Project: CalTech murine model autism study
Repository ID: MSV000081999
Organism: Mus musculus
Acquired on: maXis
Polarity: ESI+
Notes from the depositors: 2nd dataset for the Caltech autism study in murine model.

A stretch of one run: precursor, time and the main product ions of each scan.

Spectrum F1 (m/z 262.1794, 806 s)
other peaks, up to 20%: [116.9699; 123.0397; 126.9626; 149.0606; 189.0856; 205.1055; 205.1879; 217.1571; 234.8895; 244.1504; 245.1501; 256.8965]
main peaks, over 20%: [262.1776]

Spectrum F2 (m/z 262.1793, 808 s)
other peaks, up to 20%: [107.0896; 109.1010; 139.1142; 145.0995; 161.1361; 164.1066; 167.1028; 175.1134; 189.0934; 216.1434; 217.1606; 220.1303; 233.1734; 245.1549; 246.1591; 251.9035]
main peaks, over 20%: [262.1812]

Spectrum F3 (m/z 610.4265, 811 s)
other peaks, up to 20%: [149.0979; 165.0915; 173.0840; 187.1043; 205.1044; 272.1646; 300.1606; 302.1743; 336.1575; 338.1760; 346.2049; 348.1623; 362.1760; 363.1836; 392.2229; 527.3436; 607.4482; 607.4754]
main peaks, over 20%: [204.1019; 337.1674; 526.3275; 610.4262]

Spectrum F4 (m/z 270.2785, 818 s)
other peaks, up to 20%: [95.0867; 123.0449; 125.0606; 165.1687; 166.0867; 186.0993; 188.0408; 194.7744; 198.9853; 212.1810; 213.1190; 227.2535; 230.1380; 231.1436; 232.0830; 233.1494; 268.2556]
main peaks, over 20%: [270.2802]

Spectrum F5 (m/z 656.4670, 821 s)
other peaks, up to 20%: [87.0428; 175.1282; 177.0883; 195.1339; 300.2877; 358.2754; 364.1889; 459.4341; 619.4955; 620.5827; 639.4742]
main peaks, over 20%: [248.1313; 264.2757; 282.2760; 357.2774; 375.2967; 638.4625; 638.6109; 639.6085; 653.5107; 654.5054; 656.4653]

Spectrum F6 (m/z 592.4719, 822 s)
other peaks, up to 20%: [142.9369; 145.0264; 177.0621; 188.1085; 202.1220; 214.0840; 308.1294; 310.3088; 348.2603; 352.2390; 378.2138; 433.3011; 511.2735; 548.4067; 564.4308; 577.4446; 578.5574; 589.4387; 590.3807]
main peaks, over 20%: [576.4380; 590.4747; 592.4699]

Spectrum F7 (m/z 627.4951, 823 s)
other peaks, up to 20%: [81.0679; 123.0414; 149.0977; 175.0791; 177.1638; 301.2155; 319.2198; 337.1589; 348.2667; 349.2720; 364.1946; 371.0940; 578.4541; 589.5265; 616.4664; 624.4628; 624.9263; 625.4098; 625.4777; 625.5654]
main peaks, over 20%: [347.2583; 627.4957]

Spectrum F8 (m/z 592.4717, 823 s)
other peaks, up to 20%: [123.1155; 177.0512; 188.1043; 202.1234; 224.1210; 241.1806; 256.0937; 294.1196; 308.1268; 310.3117; 532.4197; 548.4100; 549.4136; 574.4063; 575.4349; 577.4421; 589.3569; 589.4634; 589.5442]
main peaks, over 20%: [576.4381; 590.4736; 592.4719]

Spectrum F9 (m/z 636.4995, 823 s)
other peaks, up to 20%: [163.1538; 202.1206; 267.1573; 308.2586; 322.1457; 323.1538; 337.1625; 420.2484; 434.2678; 448.2910; 615.4800; 617.5198; 618.4186; 620.4921; 633.5067; 634.5137]
main peaks, over 20%: [336.1592; 606.4501; 618.4819; 619.4923; 634.4501; 636.4926]

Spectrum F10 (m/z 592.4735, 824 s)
other peaks, up to 20%: [109.1022; 138.0530; 149.1343; 188.1007; 202.1216; 284.2940; 308.1248; 310.3140; 311.3169; 348.2485; 352.2538; 529.5016; 546.3945; 548.4064; 549.4074; 574.4326; 577.4444; 578.4445; 589.4482]
main peaks, over 20%: [576.4409; 590.4744; 592.4750]

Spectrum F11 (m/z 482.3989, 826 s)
other peaks, up to 20%: [85.0887; 111.0632; 133.0481; 155.0085; 158.0985; 164.1031; 164.1521; 166.0509; 179.0679; 202.1235; 203.1248; 217.8553; 218.1208; 219.1601; 220.1053; 235.0849; 235.1677; 237.1637; 258.2557; 409.3663]
main peaks, over 20%: [218.1527; 482.4011]

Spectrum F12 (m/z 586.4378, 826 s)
other peaks, up to 20%: [170.0381; 250.0616; 298.3051; 363.1902; 419.2518; 427.2488; 530.3316; 531.3793; 532.3846; 566.5439; 568.5009; 574.4234; 576.4375; 584.4803; 584.5567]
main peaks, over 20%: [306.1265; 362.1899; 418.2448; 474.3110; 475.3169; 530.3754; 586.4390]

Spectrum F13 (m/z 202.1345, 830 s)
other peaks, up to 20%: [98.0731; 132.9656; 142.1577; 158.0904; 159.9618; 169.9427; 179.9794; 197.9899]
main peaks, over 20%: [120.0567; 202.1380]

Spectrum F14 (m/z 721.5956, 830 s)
other peaks, up to 20%: [117.0916; 184.0692; 251.8194; 283.2650; 305.8650; 351.2285; 361.2779; 383.1436; 413.3502; 439.2032; 495.2683; 496.2734; 496.3231; 552.3383; 554.3693; 554.8685; 607.3891; 621.4078; 663.4520; 717.9946; 719.5560]
main peaks, over 20%: [721.5945]

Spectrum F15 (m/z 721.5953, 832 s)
other peaks, up to 20%: [99.0814; 101.0975; 158.0916; 175.1322; 191.1232; 203.1798; 364.2473; 381.2960; 402.0363; 425.7577; 438.2834; 495.2631; 551.3270; 638.4923; 663.4503; 685.4434; 702.5154; 718.5407; 719.3517; 719.5073; 719.5752]
main peaks, over 20%: [721.5948]

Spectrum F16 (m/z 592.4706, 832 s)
other peaks, up to 20%: [81.0671; 142.9376; 171.1110; 188.1017; 202.1233; 251.0597; 263.2368; 294.1009; 310.3074; 348.2520; 489.4327; 511.2757; 546.4271; 548.4090; 576.3871; 577.4412; 578.4427; 589.4515; 589.5319]
main peaks, over 20%: [576.4404; 590.4717; 592.4717]

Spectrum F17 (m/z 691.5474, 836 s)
other peaks, up to 20%: [169.0426; 184.0737; 215.1781; 233.1719; 254.8548; 264.1756; 313.2740; 315.2749; 353.2634; 354.8986; 355.2636; 356.2664; 409.7764; 415.2793; 560.3842; 676.6155; 688.5116; 688.5446; 688.6229; 689.4568; 689.5511]
main peaks, over 20%: [691.5488]

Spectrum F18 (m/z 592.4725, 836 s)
other peaks, up to 20%: [174.0938; 188.1032; 202.1213; 204.0153; 216.1369; 241.1798; 263.2368; 296.1233; 309.3260; 310.3132; 327.3551; 357.9440; 444.3934; 511.3018; 548.4136; 578.4510; 589.4390; 589.4823; 590.4720]
main peaks, over 20%: [576.4440; 577.4402; 592.4715]

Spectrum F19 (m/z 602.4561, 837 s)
other peaks, up to 20%: [276.1371; 293.1411; 294.1470; 321.1361; 322.1399; 323.1479; 334.1479; 404.2248; 433.2576; 460.2935; 474.2985; 503.3382; 516.3467; 517.3467; 530.3589; 544.3743; 545.3779; 572.4066; 587.4349; 599.5114; 600.4281]
main peaks, over 20%: [602.4580]

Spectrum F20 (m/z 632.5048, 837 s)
other peaks, up to 20%: [113.1014; 137.1336; 151.0768; 175.1293; 178.1242; 202.1198; 204.1394; 216.1382; 267.1286; 268.2993; 307.2652; 323.1550; 339.1730; 366.2010; 417.3774; 562.4634; 614.4499; 615.4590; 616.4708; 629.4827]
main peaks, over 20%: [630.4847; 632.5037]

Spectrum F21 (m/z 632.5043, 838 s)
other peaks, up to 20%: [133.0878; 135.0796; 149.0953; 151.0775; 174.0933; 197.0783; 202.1221; 203.0945; 204.1387; 216.1402; 218.1512; 229.1624; 231.1825; 268.2981; 295.1272; 307.2682; 562.4708; 614.1563; 616.4667; 629.5057; 630.4899]
main peaks, over 20%: [632.5037]

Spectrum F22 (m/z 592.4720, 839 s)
other peaks, up to 20%: [142.9438; 174.0915; 188.1044; 201.1134; 202.1223; 203.1250; 216.1372; 217.1470; 218.1482; 336.1585; 532.4082; 548.4078; 549.4147; 562.4293; 563.4277; 564.4427; 573.5310; 577.4434; 578.4463; 590.4680]
main peaks, over 20%: [576.4412; 592.4718]

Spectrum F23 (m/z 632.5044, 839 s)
other peaks, up to 20%: [117.0905; 121.0988; 161.0830; 164.1058; 202.1251; 204.1381; 205.1082; 216.1392; 217.1459; 295.1367; 325.1573; 334.1387; 366.1980; 590.4471; 590.4729; 615.5233; 616.4628; 616.5473; 629.4775; 629.5522; 630.4900]
main peaks, over 20%: [632.4995]

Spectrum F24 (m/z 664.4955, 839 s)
other peaks, up to 20%: [108.0845; 146.0988; 174.0888; 202.1198; 234.1163; 381.1808; 384.1377; 495.2604; 523.4649; 551.3224; 575.3898; 618.4515; 619.4481; 633.5089; 661.5282; 661.5888; 662.4385; 662.5580; 662.7942]
main peaks, over 20%: [646.4930; 662.5151; 664.4929]

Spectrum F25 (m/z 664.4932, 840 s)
other peaks, up to 20%: [151.0811; 203.1220; 217.1459; 310.1806; 326.1676; 338.1746; 439.2036; 495.2634; 523.4548; 546.4190; 551.3255; 574.4311; 592.4333; 616.4697; 617.4607; 647.4921; 661.5115; 662.4480; 662.5112]
main peaks, over 20%: [202.1227; 646.4868; 664.4956]

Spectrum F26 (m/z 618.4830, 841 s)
other peaks, up to 20%: [137.1317; 159.1176; 174.0902; 188.1081; 202.1244; 203.1814; 233.1964; 307.2788; 324.1145; 401.3512; 530.3625; 571.4960; 600.4542; 601.4470; 603.4580; 604.4623; 615.5001; 615.5460; 616.4685; 616.5384]
main peaks, over 20%: [602.4584; 618.4856]

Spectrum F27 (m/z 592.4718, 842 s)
other peaks, up to 20%: [173.0832; 174.0897; 188.1059; 202.1230; 203.1250; 216.1359; 217.1445; 296.1252; 310.3111; 311.2939; 532.4142; 548.4085; 549.4124; 562.4234; 563.4290; 564.4311; 571.5056; 576.4429; 577.4428; 578.4462; 590.4575]
main peaks, over 20%: [592.4723]

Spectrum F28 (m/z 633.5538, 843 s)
other peaks, up to 20%: [95.0843; 163.1537; 217.1467; 297.1247; 321.1253; 322.1411; 349.1744; 350.1706; 366.2116; 416.3611; 615.4645; 616.5383]
main peaks, over 20%: [151.0719; 202.1239; 216.1387; 307.2623; 615.5389; 616.4777; 630.4892; 631.4058; 631.4885; 633.5594]

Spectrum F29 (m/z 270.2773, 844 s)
other peaks, up to 20%: [137.0932; 205.0812; 210.1808; 211.1366; 212.1991; 225.2317; 251.2146]
main peaks, over 20%: [270.2751]

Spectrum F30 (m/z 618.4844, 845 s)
other peaks, up to 20%: [137.0949; 149.1299; 202.1233; 203.1292; 216.1369; 268.0968; 277.2103; 292.2196; 296.1267; 322.1446; 334.2398; 336.1513; 573.3547; 588.4366; 600.4604; 602.4552; 615.4442; 615.5214; 616.4376; 616.5211; 616.5576]
main peaks, over 20%: [618.4835]
